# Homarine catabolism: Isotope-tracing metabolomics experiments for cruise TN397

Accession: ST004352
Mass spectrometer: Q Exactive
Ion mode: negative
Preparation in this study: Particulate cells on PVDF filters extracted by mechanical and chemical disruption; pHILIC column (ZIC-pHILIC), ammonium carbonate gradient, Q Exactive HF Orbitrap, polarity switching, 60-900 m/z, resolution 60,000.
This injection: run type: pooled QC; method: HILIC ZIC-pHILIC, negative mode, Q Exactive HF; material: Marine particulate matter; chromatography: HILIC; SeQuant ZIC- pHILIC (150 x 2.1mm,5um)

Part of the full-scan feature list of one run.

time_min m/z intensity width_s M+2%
13.46 91.029 8.6e5 18 -
13.47 92.024 5.7e5 35 -
13.55 80.964 8.1e5 15 -
13.58 91.029 8.1e5 10 -
13.66 61.987 1.8e6 14 -
13.69 132.056 6.6e5 6 -
13.77 109.040 1.0e6 18 -
13.77 91.029 6.5e5 17 -
13.82 61.017 9.4e5 9 -
13.82 61.017 5.7e5 4 -
13.90 90.970 9.0e5 66 -
13.97 61.987 1.9e6 13 -
14.05 80.964 8.6e5 25 -
14.10 109.040 1.0e6 10 -
14.10 91.029 5.8e5 12 -
14.15 74.993 1.1e6 80 -
14.15 90.970 9.7e5 27 -
14.21 61.017 8.3e5 5 -
14.27 61.987 1.7e6 7 -
14.44 132.056 5.9e5 13 -
14.50 97.958 3.2e6 3 -
14.50 115.075 5.9e5 29 -
14.50 152.917 4.8e5 6 -
14.52 61.995 1.0e7 343 -
14.52 62.996 7.4e6 847 -
14.52 97.010 1.6e6 5 -
14.52 61.017 1.1e6 5 -
14.53 96.712 7.1e5 5 -
14.55 330.842 8.8e5 17 -
14.56 96.909 3.3e6 15 -
14.56 96.941 1.8e6 12 -
14.56 390.863 7.0e5 13 -
14.56 100.959 6.3e5 12 -
14.58 292.895 2.7e6 13 -
14.58 505.857 9.6e5 7 -
14.59 96.959 1.1e9 19 5
14.59 194.927 1.3e8 18 9
14.59 97.958 9.1e6 14 -
14.59 176.916 1.6e6 17 -
14.61 61.996 1.2e6 38 -
14.61 65.013 7.8e5 17 -
14.61 316.861 6.3e5 19 -
14.61 82.040 6.3e5 18 -
14.61 84.008 4.8e5 12 -
14.62 216.909 1.0e6 26 -
14.62 216.897 8.8e5 29 -
14.64 79.956 3.2e6 17 -
14.64 97.008 2.2e6 15 -
14.64 195.926 2.2e6 18 -
14.65 106.040 8.4e6 6 -
14.65 314.865 2.6e6 19 -
14.65 83.024 2.5e6 7 -
14.65 107.035 2.5e6 5 -
14.65 109.040 1.7e6 4 -
14.65 176.997 1.4e6 6 -
14.65 91.029 1.1e6 21 -
14.65 68.013 9.7e5 12 -
14.65 81.952 4.9e5 11 -
14.68 97.206 8.1e5 15 -
14.70 80.964 1.7e6 26 -
14.70 61.017 1.5e6 6 -
14.70 61.001 1.1e6 22 -
14.70 174.937 7.4e5 20 -
14.75 212.075 3.5e7 34 5
14.79 97.010 1.3e6 6 -
14.79 61.017 1.0e6 10 -
14.81 61.987 2.1e6 46 -
14.82 96.942 1.1e6 11 -
14.84 61.001 1.0e6 19 -
14.84 115.075 4.9e5 64 -
14.87 132.056 7.4e5 4 -
14.89 83.024 1.7e6 7 -
14.90 96.969 4.6e6 168 -
14.90 98.966 1.8e6 33 -
14.90 136.939 1.3e6 23 -
14.92 94.979 3.1e6 279 -
14.92 118.941 4.7e5 14 -
14.97 132.056 7.3e5 4 -
15.16 61.017 5.7e5 13 -
15.22 88.987 2.1e6 14 -
15.32 98.955 6.2e5 7 -
15.36 90.970 1.1e6 38 -
15.54 91.029 9.3e5 11 -
15.59 80.964 6.1e5 6 -
15.62 98.966 1.2e6 7 -
15.77 80.964 9.1e5 11 -
15.83 61.987 1.6e6 12 -
15.85 68.013 6.1e5 45 -
15.85 82.029 4.9e5 46 -
15.91 80.964 8.9e5 67 -
15.92 61.017 4.8e5 5 -
15.94 116.927 6.5e5 21 -
16.00 61.987 1.5e6 12 -
16.00 91.029 1.1e6 21 -
16.00 61.017 7.8e5 4 -
16.00 92.024 6.0e5 15 -
16.16 107.035 1.6e6 52 -
16.16 132.056 8.5e5 73 -
16.17 116.927 5.4e5 4 -
16.24 61.987 1.5e6 12 -
16.24 136.051 5.7e5 26 -
16.24 82.040 5.0e5 134 -
16.27 68.013 6.2e5 47 -
16.28 91.029 1.1e6 15 -
16.28 92.024 7.2e5 9 -
16.44 61.987 1.5e6 23 -
16.49 116.927 7.4e5 22 -
16.50 98.966 1.1e6 72 -
16.58 91.029 8.4e5 27 -
16.63 61.017 5.9e5 4 -
16.77 96.959 2.2e6 11 -
16.86 61.987 1.4e6 20 -
16.86 61.017 8.7e5 10 -
16.94 91.029 9.7e5 15 -
16.95 96.959 1.4e6 4 -
16.97 116.927 1.2e6 29 -
17.03 80.964 7.1e5 24 -
17.05 96.959 1.2e6 12 -
17.05 61.017 7.7e5 13 -
17.11 91.029 6.9e5 4 -
17.13 61.987 1.4e6 7 -
17.17 91.029 6.4e5 4 -
17.22 91.029 8.0e5 10 -
17.27 61.987 1.4e6 10 -
17.33 98.966 1.0e6 35 -
17.36 96.959 2.5e6 8 -
17.36 116.927 1.2e6 15 -
17.39 96.959 1.5e6 7 -
17.58 91.029 9.1e5 29 -
17.64 61.017 6.4e5 12 -
17.65 96.959 3.8e6 4 -
17.67 61.017 1.2e6 11 -
17.67 61.001 4.9e5 50 -
17.69 61.987 1.3e6 7 -
17.73 107.036 5.0e5 6 -
17.76 80.964 7.4e5 24 -
17.83 61.987 1.3e6 7 -
17.84 80.964 7.3e5 6 -
17.86 98.966 9.4e5 24 -
17.86 96.959 7.5e5 10 -
17.94 61.017 4.7e5 6 -
17.97 80.964 7.1e5 7 -
18.01 61.987 1.4e6 10 -
18.01 98.966 9.6e5 10 -
18.11 61.987 1.3e6 6 -
18.12 91.029 9.5e5 10 -
18.17 98.966 8.6e5 24 -
18.18 91.029 7.8e5 4 -
18.21 61.017 6.9e5 7 -
18.28 91.029 7.4e5 4 -
18.32 96.959 1.1e6 9 -
18.42 91.029 8.8e5 14 -
18.43 61.017 5.1e5 9 -
18.56 96.959 8.2e5 18 -
18.57 92.024 5.8e5 59 -
18.64 80.964 8.0e5 34 -
18.64 98.966 7.9e5 11 -
18.71 91.029 7.6e5 4 -
18.74 238.892 1.4e6 12 -
18.74 61.001 4.9e5 58 -
18.79 118.941 6.9e5 13 -
18.85 96.959 5.9e5 14 -
18.88 91.029 9.7e5 20 -
18.88 92.024 6.4e5 21 -
18.88 61.017 5.2e5 10 -
18.90 80.964 7.9e5 16 -
19.06 61.017 4.9e5 6 -
19.10 91.029 8.1e5 5 -
19.16 61.987 1.3e6 7 -
19.16 61.017 8.6e5 6 -
19.16 61.017 5.1e5 7 -
19.18 96.959 9.9e5 7 -
19.18 80.964 9.1e5 12 -
19.18 61.001 4.8e5 14 -
19.21 98.966 8.8e5 14 -
19.23 61.987 1.3e6 17 -
19.24 92.024 6.7e5 7 -
19.24 136.051 4.7e5 45 -
19.26 96.959 8.9e5 15 -
19.27 91.029 6.6e5 7 -
19.30 61.017 5.8e5 7 -
19.38 91.029 9.8e5 11 -
19.41 61.001 4.7e5 43 -
19.48 98.966 7.4e5 13 -
19.48 61.017 5.3e5 7 -
19.51 92.024 5.9e5 12 -
19.54 61.987 1.3e6 26 -
19.69 96.959 8.4e5 7 -
19.71 61.017 7.7e5 13 -
19.79 80.964 8.2e5 14 -
19.91 98.966 7.4e5 28 -
19.93 92.024 6.5e5 24 -
19.97 61.987 1.3e6 8 -
19.99 96.959 1.1e6 3 -
20.08 68.013 8.4e5 69 -
20.08 82.029 4.8e5 55 -
20.10 82.040 5.2e5 135 -
20.15 61.987 1.1e6 7 -
20.21 61.017 6.5e5 6 -
20.21 61.000 4.7e5 42 -
